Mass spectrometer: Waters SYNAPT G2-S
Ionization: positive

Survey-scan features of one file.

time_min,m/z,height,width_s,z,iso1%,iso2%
3.73,453.202,1.2e3,50,-,-,-
3.73,277.099,1.2e3,25,-,-,-
3.75,423.157,1.7e3,55,-,-,-
3.75,317.041,1.2e3,75,-,-,-
3.80,403.094,7.0e3,72,-,-,-
3.80,305.060,2.3e3,74,-,-,-
3.80,486.112,1.1e3,60,-,-,-
3.83,318.072,4.3e3,76,-,-,-
3.83,404.091,3.6e3,71,-,-,-
3.83,415.075,1.7e3,55,-,-,-
3.85,333.054,2.6e3,65,-,-,-
3.88,388.077,1.3e3,65,-,-,-
3.90,373.066,2.9e3,83,-,-,-
3.90,347.069,1.3e3,75,-,-,-
3.90,329.040,1.2e3,75,-,-,-
3.93,282.089,3.0e3,85,-,-,-
3.93,416.107,2.1e3,76,-,-,-
3.93,432.102,1.4e3,61,-,-,-
3.95,360.082,5.9e3,71,1,26,-
3.95,473.127,5.5e3,76,-,-,-
4.07,365.151,1.3e3,55,-,-,-
4.07,489.311,1.1e3,50,-,-,-
4.08,276.103,1.6e3,65,-,-,-
4.08,302.041,1.2e3,67,-,-,-
4.12,377.091,2.3e3,76,-,-,-
4.13,387.080,1.5e3,35,-,-,-
4.13,294.071,1.3e3,19,-,-,-
4.13,359.112,1.3e3,52,-,-,-
4.19,471.112,1.8e3,81,-,-,-
4.20,409.177,1.4e3,73,-,-,-
4.22,615.393,3.0e3,45,1,50,-
4.25,332.183,1.8e3,64,-,-,-
4.25,348.083,1.7e3,75,-,-,-
4.25,389.108,1.5e3,77,-,-,-
4.25,361.088,1.3e3,11,-,-,-
4.27,278.100,1.6e3,15,-,-,-
4.31,307.053,1.2e3,16,-,-,-
4.33,283.084,1.8e3,82,-,-,-
4.37,417.103,2.2e3,61,-,-,-
4.37,306.056,1.4e3,56,-,-,-
4.37,401.098,1.2e3,22,-,-,-
4.40,281.086,2.0e4,92,-,-,-
4.42,306.043,1.7e3,57,-,-,-
4.44,387.092,1.9e3,63,-,-,-
4.44,394.241,1.1e3,21,-,-,-
4.47,446.128,2.4e3,81,1,32,-
4.49,506.270,1.5e3,47,-,-,-
4.51,295.171,1.2e3,115,-,-,-
4.52,375.092,1.5e4,77,1,19,-
4.52,294.069,1.6e3,92,-,-,-
4.52,445.284,1.1e3,41,-,-,-
4.54,439.166,1.7e3,76,1,30,-
4.54,307.039,1.3e3,31,-,-,-
4.54,361.137,1.1e3,49,-,-,-
4.54,419.117,1.1e3,77,-,-,-
4.56,275.101,7.6e3,452,-,-,-
4.56,470.128,1.6e3,68,-,-,-
4.60,157.972,1.2e3,102,-,-,-
4.67,415.076,1.4e3,24,-,-,-
4.71,544.163,1.8e3,68,1,46,-
4.92,332.060,1.4e3,6,-,-,-
5.04,430.154,1.5e3,19,1,38,-
5.10,360.121,1.5e3,22,-,-,-
5.19,332.184,1.8e3,129,-,-,-
5.48,373.129,1.2e3,8,-,-,-
5.50,148.995,1.3e3,63,-,-,-
5.51,269.018,2.8e3,58,-,-,-
5.60,133.022,1.7e3,31,-,-,-
5.62,423.192,2.1e3,108,-,-,-
5.68,253.044,4.9e3,36,-,-,-
5.70,315.082,9.1e3,276,-,-,-
5.70,443.107,1.2e3,31,-,-,-
5.73,357.093,1.6e3,76,-,-,-
5.75,194.076,3.1e3,273,-,-,-
5.78,232.064,1.7e3,39,-,-,-
6.23,528.190,1.3e3,22,-,-,-
6.23,224.086,1.1e3,8,-,-,-
6.28,310.163,4.0e3,440,-,-,-
6.44,316.083,2.7e3,23,-,-,-
6.44,401.129,1.3e3,58,-,-,-
6.57,224.087,1.4e3,7,-,-,-
6.92,762.207,1.4e3,51,-,-,-
7.04,338.158,2.0e3,250,-,-,-
7.04,305.059,1.1e3,28,-,-,-
7.11,332.060,1.2e3,13,-,-,-
7.12,287.088,7.6e3,274,-,-,-
7.12,272.091,1.9e3,147,-,-,-
7.16,316.078,1.6e3,6,-,-,-
7.19,266.115,2.9e3,241,-,-,-
7.21,294.070,1.3e3,139,-,-,-
7.24,286.068,1.4e3,37,-,-,-
7.26,303.083,1.7e3,252,-,-,-
7.31,361.118,1.3e3,21,-,-,-
7.36,332.060,1.2e3,7,-,-,-
7.39,400.135,1.5e3,179,-,-,-
7.39,422.189,1.5e3,74,-,-,-
7.39,416.108,1.4e3,29,-,-,-
7.43,324.179,2.3e3,356,1,36,-
7.43,836.226,1.3e3,104,-,-,-
7.53,361.124,1.8e3,6,-,-,-
7.59,294.169,4.8e3,441,-,-,-
7.61,417.102,1.7e3,40,-,-,-
7.61,404.204,1.5e3,109,-,-,-
7.63,316.078,1.7e3,10,-,-,-
7.63,762.206,1.5e3,42,-,-,-
7.63,317.080,1.2e3,13,-,-,-
7.68,416.148,1.1e3,12,-,-,-
7.70,291.082,1.7e3,30,-,-,-
7.71,302.099,4.8e3,347,-,-,-
7.75,352.210,2.9e3,430,-,-,-
7.84,377.093,1.3e3,12,1,35,-
7.90,506.270,1.7e3,252,-,-,-
7.91,612.174,1.3e3,53,-,-,-
7.93,687.191,2.0e3,148,-,-,-
8.11,836.226,1.2e3,29,-,-,-
8.18,147.009,1.3e3,99,-,-,-
8.25,276.101,1.4e3,9,-,-,-
8.27,361.121,1.2e3,33,-,-,-
8.40,259.057,1.7e3,111,-,-,-
8.52,431.157,1.2e3,16,-,-,-
8.59,258.076,1.4e3,155,-,-,-
8.60,348.321,1.6e3,222,-,-,-
8.67,388.121,1.1e3,10,-,-,-
8.68,836.227,1.1e3,23,-,-,-
8.72,345.092,1.9e3,163,-,-,-
8.72,301.067,1.1e3,70,-,-,-
8.74,316.082,2.9e3,90,-,-,-
8.74,147.009,1.3e3,38,-,-,-
8.77,290.069,2.5e3,149,-,-,-
8.77,762.208,1.3e3,52,-,-,-
8.92,344.109,3.6e3,198,-,-,-
8.92,286.068,1.7e3,233,-,-,-
8.97,332.109,1.9e3,239,-,-,-
9.02,417.103,1.9e3,100,-,-,-
9.04,472.165,1.1e3,124,-,-,-
9.06,403.094,3.4e3,236,-,-,-
9.06,332.057,1.9e3,76,-,-,-
9.06,222.070,1.1e3,44,-,-,-
9.07,404.091,2.4e3,27,-,-,-
9.07,289.086,1.7e3,177,-,-,-
9.07,371.118,1.6e3,61,-,-,-
9.07,361.066,1.5e3,111,-,-,-
9.07,506.208,1.1e3,16,-,-,-
9.09,330.093,4.1e3,167,-,-,-
9.09,346.067,3.3e3,278,1,25,-
9.09,352.121,1.4e3,49,-,-,-
9.09,348.083,1.3e3,30,-,-,-
9.11,447.130,1.2e3,29,-,-,-
9.12,386.118,1.1e4,197,1,25,-
9.12,288.084,8.6e3,245,-,-,-
9.12,305.060,1.4e3,17,-,-,-
9.12,210.071,1.3e3,74,-,-,-
9.14,261.073,2.9e3,357,-,-,-
9.14,387.093,1.2e3,24,-,-,-
9.20,361.117,1.1e3,26,-,-,-
9.41,224.090,3.8e3,435,-,-,-
9.41,447.132,1.2e3,12,-,-,-
9.44,182.079,6.1e3,7,-,-,-
9.44,764.628,3.9e3,20,1,47,14
9.44,432.173,3.7e3,7,1,28,-
9.44,337.137,2.2e3,9,1,27,-
9.44,417.163,2.1e3,8,-,-,-
9.44,373.135,1.9e3,30,-,-,-
9.44,319.127,1.6e3,10,-,-,-
9.44,152.069,1.3e3,46,-,-,-
9.44,240.228,1.3e3,8,-,-,-
9.46,226.104,9.1e3,6,1,14,-
9.46,312.151,6.0e3,7,1,17,-
9.46,154.084,4.5e3,6,-,-,-
9.46,168.045,4.3e3,352,-,-,-
9.46,295.125,4.1e3,18,1,21,-
9.46,408.173,2.4e3,9,-,-,-
9.46,304.081,2.4e3,6,1,21,-
9.46,324.143,2.3e3,221,1,27,-
9.46,180.100,2.3e3,6,-,-,-
9.46,208.094,2.1e3,6,-,-,-
9.46,364.137,2.0e3,7,1,20,-
9.46,185.078,2.0e3,14,-,-,-
9.46,275.089,1.8e3,7,-,-,-
9.46,185.060,1.7e3,11,-,-,-
9.46,163.073,1.7e3,7,-,-,-
9.46,347.129,1.5e3,7,-,-,-
9.46,258.076,1.5e3,55,-,-,-
9.46,199.105,1.5e3,7,-,-,-
9.46,233.045,1.4e3,6,-,-,-
9.46,435.174,1.4e3,12,-,-,-
9.46,488.198,1.3e3,50,-,-,-
9.46,164.089,1.2e3,5,-,-,-
9.46,243.130,1.2e3,6,-,-,-
9.46,277.113,1.2e3,7,-,-,-
9.46,190.105,1.2e3,7,-,-,-
9.46,135.078,1.2e3,7,-,-,-
9.47,310.127,5.0e3,73,1,24,9
9.47,278.098,2.6e3,280,1,20,-
9.47,186.056,2.1e3,229,-,-,-
9.47,738.614,1.8e3,12,1,44,-
9.47,122.079,1.4e3,11,-,-,-
9.49,289.067,1.4e4,287,-,-,-
9.49,375.093,1.4e4,86,1,20,16
9.49,359.119,1.4e4,272,1,21,-
